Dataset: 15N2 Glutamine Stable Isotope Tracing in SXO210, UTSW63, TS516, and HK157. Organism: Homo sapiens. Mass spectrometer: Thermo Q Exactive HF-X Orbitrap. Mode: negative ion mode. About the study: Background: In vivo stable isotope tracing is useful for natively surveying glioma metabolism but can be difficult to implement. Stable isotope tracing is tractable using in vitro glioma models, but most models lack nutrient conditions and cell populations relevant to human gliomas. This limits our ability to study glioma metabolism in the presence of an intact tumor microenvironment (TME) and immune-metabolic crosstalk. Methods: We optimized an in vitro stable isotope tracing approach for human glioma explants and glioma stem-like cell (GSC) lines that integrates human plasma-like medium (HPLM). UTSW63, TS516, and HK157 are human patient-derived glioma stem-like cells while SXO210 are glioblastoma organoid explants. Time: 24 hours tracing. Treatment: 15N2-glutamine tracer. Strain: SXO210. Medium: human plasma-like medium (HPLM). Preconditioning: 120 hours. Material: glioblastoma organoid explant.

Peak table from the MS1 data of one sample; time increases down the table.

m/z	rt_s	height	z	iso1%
455.321	152	2.0e5	-	-
194.939	152	8.6e4	-	-
173.963	152	8.1e4	-	-
670.518	152	7.5e4	-	-
105.000	153	3.2e5	-	-
79.957	153	2.8e5	-	-
231.087	153	1.0e5	-	-
743.543	154	8.8e4	-	-
422.327	155	3.4e5	-	-
160.949	155	2.0e5	-	-
752.551	155	1.5e5	-	-
74.025	155	1.4e5	-	-
258.921	155	1.3e5	-	-
135.947	156	5.1e5	-	-
447.064	156	1.3e5	-	-
242.181	156	1.2e5	-	-
142.996	156	1.1e5	-	-
225.077	156	1.0e5	-	-
181.087	156	9.3e4	-	-
846.587	157	1.5e5	-	-
237.080	157	1.4e5	-	-
215.056	157	1.2e5	-	-
459.166	157	1.1e5	-	-
280.236	157	1.1e5	-	-
84.009	157	7.7e4	-	-
80.965	158	1.8e5	-	-
139.975	158	1.6e5	-	-
225.149	158	1.4e5	-	-
177.056	158	1.2e5	-	-
859.532	158	1.2e5	-	-
777.563	158	1.2e5	-	-
765.568	158	1.1e5	-	-
283.175	158	9.1e4	-	-
820.595	158	7.7e4	-	-
133.992	160	4.2e5	-	-
75.962	160	1.9e5	-	-
169.017	160	1.6e5	-	-
183.012	160	1.3e5	-	-
154.966	160	1.3e5	-	-
700.529	160	9.7e4	-	-
